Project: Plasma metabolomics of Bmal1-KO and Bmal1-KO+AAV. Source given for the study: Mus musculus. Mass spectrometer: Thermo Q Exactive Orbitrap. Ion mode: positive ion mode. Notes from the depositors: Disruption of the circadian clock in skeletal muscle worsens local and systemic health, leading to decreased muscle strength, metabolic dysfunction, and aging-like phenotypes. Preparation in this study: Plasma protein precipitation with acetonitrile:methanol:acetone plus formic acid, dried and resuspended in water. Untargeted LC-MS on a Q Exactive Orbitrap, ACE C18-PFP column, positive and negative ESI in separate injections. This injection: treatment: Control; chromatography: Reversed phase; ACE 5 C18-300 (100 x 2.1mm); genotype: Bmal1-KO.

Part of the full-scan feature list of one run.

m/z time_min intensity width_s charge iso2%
115.050 1.33 4.9e6 3 1 -
155.042 1.33 3.2e6 3 1 -
219.097 1.35 1.2e6 3 1 -
280.138 1.35 1.3e7 3 1 2
262.128 1.35 3.5e6 3 1 2
124.039 1.39 1.4e6 3 1 -
141.066 1.39 5.0e6 3 1 -
189.123 1.40 3.2e6 3 1 1
146.117 1.42 1.8e7 3 1 -
148.042 1.42 3.5e6 5 1 5
115.050 1.44 4.8e6 3 - -
265.111 1.44 4.6e6 4 1 4
133.059 1.44 2.2e6 4 - -
259.092 1.45 2.6e6 3 1 2
113.035 1.51 9.1e6 3 1 2
104.053 1.51 2.0e7 3 1 5
172.040 1.51 6.2e6 3 1 5
371.100 1.51 1.1e6 307 - -
150.058 1.52 2.9e8 3 1 5
133.032 1.52 5.4e7 3 1 4
102.055 1.52 2.1e6 3 1 -
269.073 1.52 2.6e6 3 1 1
199.068 1.54 1.2e6 2 1 -
177.086 1.54 2.3e6 4 1 -
245.076 1.59 3.9e6 3 1 1
267.058 1.59 2.1e6 4 1 2
229.118 1.59 1.6e6 3 1 -
146.092 1.72 6.0e6 3 1 -
244.092 1.73 7.3e6 3 - -
123.055 1.74 1.7e7 3 1 -
112.051 1.74 8.6e6 3 1 21
87.044 1.89 1.9e6 3 1 -
140.068 1.92 2.1e6 12 1 -
231.083 1.95 3.2e6 3 1 1
130.050 1.96 2.3e7 3 1 1
152.031 1.96 2.4e6 3 1 -
337.063 1.98 2.1e6 3 1 2
169.035 1.98 1.1e8 4 1 1
191.017 1.98 1.7e6 3 1 -
170.032 1.98 1.2e6 4 - -
185.030 1.99 4.1e6 4 1 1
142.024 1.99 1.3e6 4 1 -
168.065 2.03 2.7e6 3 1 -
150.054 2.03 1.1e6 3 1 -
141.958 2.09 3.5e6 52 1 -
139.050 2.11 2.6e6 3 1 -
159.969 2.11 2.1e6 43 - -
155.081 2.16 1.3e6 3 1 -
204.979 2.27 1.4e6 5 1 -
133.033 2.28 3.5e6 3 1 2
262.012 2.28 1.2e6 3 - -
233.059 2.28 1.2e6 3 1 -
87.044 2.29 2.4e7 3 1 -
127.036 2.29 1.4e7 4 1 1
105.055 2.29 2.7e6 3 1 1
149.018 2.29 2.4e6 3 1 -
176.051 2.29 2.2e6 3 2 -
263.020 2.29 1.1e6 3 1 -
176.065 2.32 1.1e6 4 1 -
132.102 2.33 5.9e8 4 1 -
86.097 2.33 9.4e7 4 1 -
154.083 2.33 1.1e7 4 1 -
133.099 2.33 1.9e6 4 - -
112.051 2.35 3.8e6 5 1 -
250.079 2.35 2.8e6 4 1 -
132.059 2.36 1.3e6 2 - -
154.047 2.41 1.3e6 4 1 -
119.034 2.46 1.2e6 4 1 -
101.024 2.46 2.3e7 4 1 1
141.015 2.46 4.8e6 4 1 1
127.036 2.50 3.3e6 4 1 -
133.033 2.51 1.2e6 3 - -
105.055 2.51 1.2e6 4 1 -
142.164 2.60 5.0e7 2 1 1
96.159 2.60 4.4e6 2 1 -
141.158 2.60 5.4e6 3 - -
91.113 2.60 1.9e6 1 - -
86.097 2.62 1.2e8 6 1 -
132.102 2.62 9.3e8 6 1 -
154.083 2.63 1.8e7 5 - -
91.113 2.63 2.5e6 1 - -
138.121 2.63 1.9e7 6 - -
133.099 2.63 3.8e6 5 - -
155.087 2.64 1.2e6 6 - -
134.105 2.65 3.2e6 7 - -
132.144 2.68 1.8e6 2 - -
132.141 2.71 1.1e6 1 - -
141.958 2.76 3.2e6 210 1 -
294.154 2.88 2.6e6 5 1 2
113.035 3.04 1.3e7 4 1 3
267.058 3.04 4.8e6 4 1 2
245.076 3.04 3.5e6 4 1 2
140.068 3.04 2.4e6 7 1 -
88.024 3.16 1.1e6 48 - -
160.133 3.17 8.2e6 7 1 -
294.154 3.19 4.1e6 5 1 2
140.068 3.54 2.6e6 9 - -
79.018 3.54 1.3e6 219 - -
188.101 3.57 1.6e7 5 - -
182.081 3.57 2.5e8 5 1 1
165.054 3.57 4.3e7 5 1 1
136.075 3.57 2.4e7 5 1 -
204.062 3.57 1.2e7 5 1 -
123.044 3.57 5.1e6 5 - -
119.049 3.57 2.8e6 5 1 -
171.074 3.57 2.4e6 5 - -
147.044 3.57 2.1e6 5 1 -
220.036 3.57 1.8e6 5 - -
142.096 3.57 1.4e6 5 - -
107.049 3.58 1.3e6 191 - -
168.063 4.59 1.5e6 6 1 -
146.081 4.59 3.1e6 6 1 1
88.024 4.85 1.2e6 162 - -
205.126 4.89 4.8e6 10 - -
204.122 4.90 4.8e7 10 - -
159.969 5.15 2.0e6 146 - -
153.066 5.30 4.2e6 7 1 -
140.068 5.31 2.0e6 24 - -
175.047 5.61 4.4e6 11 1 -
153.066 5.63 4.4e6 10 - -
229.154 6.03 2.8e6 3 1 -
137.046 6.04 1.3e6 2 1 -
247.128 6.05 1.2e6 3 1 2
202.180 6.07 1.6e7 3 1 1
183.112 6.19 1.7e6 2 1 -
279.100 6.30 1.2e6 3 1 -
83.061 6.31 1.7e6 1 1 -
82.538 6.31 1.3e6 28 - -
90.526 6.31 2.3e6 37 - -
83.061 6.33 1.5e6 2 - -
126.101 6.33 1.1e7 3 - -
107.049 6.33 1.8e6 4 - -
172.106 6.33 4.8e7 3 1 -
131.049 6.33 5.6e6 3 1 -
166.086 6.34 7.4e8 3 1 1
120.081 6.34 1.9e8 3 1 -
188.068 6.34 1.7e7 3 1 -
149.059 6.34 9.7e6 3 1 -
171.102 6.34 1.9e6 3 - -
103.054 6.34 4.0e6 3 1 -
167.083 6.34 3.0e6 4 - -
83.061 6.36 1.3e6 4 - -
267.133 6.36 1.2e6 2 1 -
104.107 6.37 1.1e7 1 - -
86.097 6.37 2.2e6 1 - -
132.102 6.37 1.0e7 1 - -
118.086 6.37 8.5e6 1 1 -
156.042 6.37 7.4e6 1 - -
140.068 6.37 7.0e6 1 1 -
210.050 6.37 3.0e6 1 - -
204.122 6.37 1.6e6 1 1 -
116.071 6.37 1.3e6 1 - -
158.961 6.39 1.9e6 281 1 -
209.091 6.57 4.2e6 3 1 -
153.040 6.62 1.5e6 3 1 -
285.082 6.62 1.2e6 3 1 2
245.149 6.68 1.5e6 3 1 -
127.050 6.70 5.8e6 2 1 -
265.079 6.70 1.2e6 2 1 -
242.099 6.70 1.7e6 2 - -
220.117 6.71 1.1e7 2 1 1
262.164 6.71 1.3e6 2 1 2
195.122 6.71 2.3e6 2 1 1
217.104 6.72 2.5e6 3 1 1
240.180 6.72 2.0e6 2 1 2
218.138 6.74 7.9e6 3 1 1
106.065 6.79 1.3e6 3 1 -
202.143 6.81 1.7e6 3 1 1
98.512 6.84 2.1e6 86 - -
160.075 6.94 3.1e6 2 1 -
177.102 6.94 1.7e6 2 1 -
185.128 7.07 4.9e6 3 1 1
160.096 7.16 8.8e6 3 1 1
114.091 7.21 3.8e6 3 1 -
302.195 7.29 1.4e6 3 1 2
160.096 7.47 1.5e6 3 1 -
232.154 7.49 4.3e6 2 1 1
261.144 7.50 6.0e6 3 1 2
302.195 7.52 5.6e6 2 1 2
232.154 7.58 2.1e7 2 1 1
210.148 7.74 1.4e6 2 1 -
90.526 7.77 2.6e6 86 - -
111.020 7.77 1.4e6 2 - -
140.068 7.78 2.1e6 12 1 -
147.066 7.80 2.9e6 2 1 -
246.071 7.80 1.9e6 3 - -
208.115 7.80 3.3e8 2 1 1
191.089 7.80 1.4e8 2 1 1
230.097 7.80 9.0e6 3 1 -
412.205 7.80 5.3e6 2 1 6
207.109 7.80 4.4e6 2 - -
146.060 7.80 3.7e6 2 - -
162.110 7.80 3.4e6 2 1 -
415.223 7.80 2.4e6 2 1 -
190.083 7.80 2.1e6 2 - -
119.071 7.80 1.9e6 2 1 -
134.093 7.80 1.6e6 2 1 -
132.077 7.80 1.6e6 3 1 -
205.097 7.81 3.4e8 2 1 -
188.070 7.81 1.6e8 2 1 1
159.091 7.81 3.9e6 2 1 -
130.065 7.81 2.3e6 3 1 -
147.099 7.81 1.4e6 2 1 -
132.081 7.81 1.4e6 2 1 -
409.186 7.81 2.5e6 2 1 4
118.065 7.81 2.3e6 3 - -
144.080 7.81 1.6e6 2 1 4
117.056 7.81 1.3e6 2 - -
227.078 7.81 9.2e6 3 1 -
207.102 7.81 1.6e6 2 - -
83.061 7.82 2.8e6 5 - -
243.052 7.82 2.1e6 3 - -
140.068 7.84 1.9e6 18 1 -
295.128 7.94 2.5e6 3 1 2
338.086 8.05 2.6e6 2 1 3
379.202 8.06 2.7e6 4 2 -
198.106 8.08 4.3e7 2 1 1
99.531 8.08 1.4e6 197 - -
83.061 8.14 1.8e6 4 1 -
180.065 8.14 5.3e7 2 1 1
105.034 8.14 2.3e7 2 1 -
202.047 8.14 5.0e6 2 1 1
162.054 8.14 1.2e6 2 1 -
160.133 8.16 7.5e6 2 1 -
114.128 8.16 1.6e6 2 1 -
246.169 8.16 1.2e6 2 1 -
176.037 8.19 3.0e6 3 1 4
134.060 8.28 2.2e6 5 1 -
246.169 8.28 1.1e7 2 1 1
217.097 8.29 6.1e6 2 1 1
220.115 8.29 5.3e6 3 1 1
340.102 8.29 1.7e6 2 1 3
111.020 8.30 1.7e6 2 - -
205.097 8.30 1.2e6 2 1 -
208.116 8.30 1.2e6 1 1 -
174.112 8.45 5.0e6 3 1 1
128.107 8.45 1.8e6 3 1 -
132.102 8.45 1.5e6 3 1 -
156.102 8.45 1.1e6 3 1 -
194.081 8.48 1.8e7 2 1 1
216.063 8.49 1.2e6 2 1 -
137.132 8.56 1.4e6 5 1 -
140.068 8.64 1.8e6 24 1 -
174.112 8.71 4.6e6 3 1 1
134.045 8.72 1.5e7 3 1 1
178.034 8.72 1.3e6 2 1 -
116.034 8.72 1.2e6 3 1 -
256.078 8.72 2.0e6 2 1 2
208.096 8.98 2.6e6 2 1 1
110.020 8.98 1.7e6 94 - -
163.132 8.99 3.1e6 4 1 1
185.114 8.99 1.7e6 3 1 -
90.526 9.00 2.6e6 227 - -
260.185 9.13 2.1e6 3 1 1
208.096 9.24 3.7e6 3 1 1
247.107 9.38 1.4e6 3 1 2
171.101 9.41 1.1e6 3 1 -
206.081 9.43 5.8e6 3 1 1
171.149 9.52 2.6e6 3 1 -
131.049 9.57 3.9e6 3 1 -
206.081 9.57 2.5e6 3 1 1
614.345 9.60 2.4e6 3 2 -
146.060 9.93 3.7e6 3 1 -
176.070 10.05 1.7e6 3 1 -
140.068 10.10 1.9e6 84 1 -
349.236 10.10 2.1e6 3 1 3
182.081 10.19 1.5e8 3 1 1
165.054 10.19 2.2e7 3 1 1
136.075 10.19 1.6e7 3 1 -
304.114 10.19 1.1e7 2 1 2
180.065 10.19 7.1e6 3 1 -
226.070 10.19 6.0e6 2 1 1
123.044 10.19 3.0e6 3 1 -
119.049 10.19 1.9e6 3 1 -
147.044 10.19 1.4e6 3 1 -
320.088 10.19 1.1e6 2 1 7
173.539 10.19 1.6e6 3 2 -
83.061 10.20 4.2e6 4 - -
244.190 10.71 1.4e6 3 1 2
226.179 10.71 1.1e6 3 1 -
190.086 10.73 3.4e6 3 1 1
347.221 10.81 4.7e6 3 1 3
140.068 10.81 2.1e6 80 1 -
246.242 10.97 3.6e6 3 1 1
130.086 11.07 1.4e7 3 1 -
132.102 11.07 6.5e6 3 1 -
176.091 11.07 1.9e6 3 1 1
163.111 11.33 3.9e6 3 1 -
228.195 11.47 1.2e6 14 1 -
102.034 11.49 5.6e6 83 - -
158.154 11.51 6.5e6 3 1 1
165.542 11.57 1.5e6 4 - -
120.081 11.58 8.6e7 3 1 -
288.120 11.58 1.3e7 2 1 1
149.059 11.58 3.6e6 3 - -
575.232 11.58 3.2e6 2 1 7
131.049 11.58 2.2e6 3 1 -
145.028 11.58 1.1e6 4 - -
166.086 11.59 3.4e8 3 1 1
210.075 11.59 9.5e6 3 1 1
167.083 11.59 1.3e6 2 - -
310.101 11.59 1.2e6 3 1 -
164.070 11.59 1.4e7 3 1 -
103.054 11.59 1.9e6 3 1 -
83.061 11.59 6.2e6 6 - -
249.086 11.60 4.6e7 3 1 1
327.130 11.60 1.3e7 3 1 2
146.060 11.60 2.1e6 3 1 -
614.243 11.60 1.3e6 3 1 7
343.104 11.60 1.1e6 3 1 -
205.097 11.61 5.3e7 3 1 1
188.070 11.61 2.6e7 3 1 1
305.148 11.61 4.6e6 3 1 2
159.091 11.61 4.0e6 3 1 -
231.076 11.61 2.2e6 3 1 -
130.065 11.61 1.7e6 3 1 -
90.526 11.66 2.0e6 86 - -
137.132 11.79 1.2e6 4 1 -
306.263 11.81 1.7e6 3 1 2
94.045 12.05 1.6e6 100 - -
274.273 12.12 1.7e7 3 1 2
230.247 12.17 1.5e6 3 1 1
171.138 12.36 2.1e6 4 1 -
153.127 12.36 1.4e6 4 1 -
393.285 12.68 1.3e7 3 1 3
376.258 12.68 7.5e6 3 1 3
398.240 12.68 1.9e6 3 1 3
99.531 12.69 1.2e6 98 - -
468.307 12.71 2.0e6 3 1 4
140.068 12.71 1.7e6 88 - -
235.132 12.75 1.2e6 6 1 -
179.106 12.77 1.9e6 3 1 -
518.323 12.80 2.1e6 3 1 5
542.323 12.81 1.3e6 3 1 7
295.189 12.90 1.7e6 3 1 2
494.323 12.96 6.5e6 6 1 5
104.107 12.96 2.6e6 6 1 -
478.292 13.00 3.3e6 3 1 5
227.127 13.02 1.1e6 3 1 -
502.291 13.03 4.8e6 3 1 6
526.291 13.04 4.7e6 3 1 6
542.320 13.11 3.5e6 3 1 -
520.338 13.12 6.4e7 3 1 6
279.646 13.13 1.7e6 3 2 -
544.338 13.14 2.1e7 3 1 6
568.338 13.14 1.1e7 3 1 7
83.061 13.14 8.2e6 6 - -
526.291 13.16 6.8e6 3 1 6
478.292 13.16 1.0e7 3 1 5
502.291 13.16 9.3e6 3 1 5
111.039 13.17 1.4e6 11 - -
482.323 13.21 1.6e6 4 1 4
104.107 13.22 2.5e6 3 1 -
590.320 13.23 1.9e6 2 1 7
568.338 13.25 3.3e7 3 1 7
83.061 13.25 8.8e6 8 1 -
566.320 13.25 1.3e6 4 1 -
544.338 13.27 5.5e7 3 1 6
520.338 13.28 1.9e8 4 1 5
543.323 13.28 1.4e6 6 - -
542.320 13.29 4.6e6 7 - -
279.646 13.29 2.9e6 4 2 -
302.304 13.34 1.9e6 3 1 3
183.080 13.34 2.0e6 3 1 -
104.107 13.37 2.8e6 12 1 -
199.169 13.37 1.6e6 4 1 -
102.034 13.41 3.0e6 22 - -
94.045 13.41 1.2e6 26 - -
140.068 13.45 1.2e6 10 1 -
90.526 13.45 1.2e6 26 - -
546.354 13.49 3.0e6 4 1 6
195.101 13.54 2.4e7 3 1 1
167.070 13.54 3.2e6 3 1 1
496.338 13.55 2.7e7 4 1 5
518.320 13.55 3.3e6 4 1 -
454.291 13.57 4.4e6 3 1 4
118.086 13.60 3.6e6 23 - -
546.354 13.63 7.8e6 4 1 6
568.336 13.63 1.4e6 4 1 -
199.169 13.72 1.6e6 5 1 -
496.338 13.73 2.2e8 4 1 5
991.670 13.73 1.2e7 3 1 16
518.320 13.73 5.4e6 9 1 -
522.353 13.76 1.5e7 4 1 5
480.308 13.77 2.4e6 3 1 6
104.107 13.85 2.4e6 6 1 -
83.061 13.92 8.1e6 7 - -
522.354 13.92 7.6e7 4 1 6
544.336 13.92 3.9e6 7 1 -
204.138 13.97 1.3e6 3 1 -
104.107 13.99 2.3e6 17 1 -
482.359 14.01 1.3e6 4 1 4
165.091 14.04 2.2e6 3 1 -
243.135 14.04 2.0e6 3 1 2
303.231 14.04 1.5e6 3 1 3
221.153 14.04 5.5e6 3 1 1
238.179 14.04 1.6e6 3 1 -
548.370 14.18 2.6e6 4 1 -
510.354 14.28 3.3e6 4 1 6
294.205 14.31 1.3e6 3 1 2
